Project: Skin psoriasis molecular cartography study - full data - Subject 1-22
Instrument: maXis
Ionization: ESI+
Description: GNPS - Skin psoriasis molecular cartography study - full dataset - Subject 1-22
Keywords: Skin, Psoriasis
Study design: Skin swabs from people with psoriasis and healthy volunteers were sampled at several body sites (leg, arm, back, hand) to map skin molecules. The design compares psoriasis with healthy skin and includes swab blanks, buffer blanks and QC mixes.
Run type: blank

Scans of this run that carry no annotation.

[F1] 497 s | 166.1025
124.0849	100
148.0898	23
149.0653	18
142.0487	16
125.0712	13

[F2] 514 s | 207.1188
165.1133	100
166.0973	53
125.0768	19
167.0921	12
166.1174	10
148.0864	10
165.0106	7

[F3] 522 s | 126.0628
126.0656	100
84.0611	8

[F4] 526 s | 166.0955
166.0969	100
124.0866	16
148.0497	3
125.0881	3
124.9151	1

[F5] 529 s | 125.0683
124.0863	100
125.0843	21
124.0371	1
125.1299	1

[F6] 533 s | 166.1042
124.0857	100
125.0839	26
151.0147	17
83.0550	15
148.0859	15
125.0298	12

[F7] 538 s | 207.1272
165.1133	100
166.0963	30
148.0811	15
167.1181	11
150.0627	10
180.0765	9

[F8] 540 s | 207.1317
165.1164	100
117.0950	15
124.0820	13
148.0850	7
135.0894	7
166.0966	6
166.1210	6

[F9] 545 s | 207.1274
165.1134	100
166.0952	46
148.0874	29
166.1218	20
125.0742	17
150.0634	14
124.0886	12
150.1081	11
164.1143	10
146.0569	10

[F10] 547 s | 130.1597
130.1561	100
85.0379	20

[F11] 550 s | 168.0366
168.0404	100
151.0120	63
152.0047	63
125.0883	54
149.1113	49
111.0565	36

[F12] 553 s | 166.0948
166.0974	100
124.0863	15
125.0759	3
107.0600	2
82.0222	1
120.0768	1
85.0409	1
148.0835	1

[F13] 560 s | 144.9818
144.9801	100
121.9651	58
104.0463	16
122.9675	15
87.0236	10
132.9709	8
129.0255	7
103.0490	6

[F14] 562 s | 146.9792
123.9649	100
146.9792	47
104.0466	14
133.9655	11
124.9666	9
121.9709	8
129.0298	8

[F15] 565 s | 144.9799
144.9802	100
121.9674	84
104.0458	10
85.0368	9
103.0477	7
103.9598	7
131.9634	6
84.0483	6
88.0398	5

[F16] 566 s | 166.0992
166.0968	100
124.0859	22
123.0954	3
125.0829	3
150.0666	3
151.0115	1

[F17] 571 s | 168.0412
168.0388	100
151.0079	77
152.0067	61
125.0959	27
150.0632	25
124.0839	6

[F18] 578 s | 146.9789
123.9629	100
146.9783	58
133.9655	15
105.9524	15
107.0643	9

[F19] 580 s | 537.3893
537.3932	100
490.8058	5
471.8001	5
407.1936	5
282.2719	4
140.9774	4
535.3068	3
168.0335	3
517.2469	3
359.2579	3

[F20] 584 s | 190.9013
125.0634	100
147.0560	67
173.0282	62
149.0203	35

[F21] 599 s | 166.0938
166.0967	100
124.0863	31
85.0385	5
125.0722	3
151.0116	2
107.0560	2
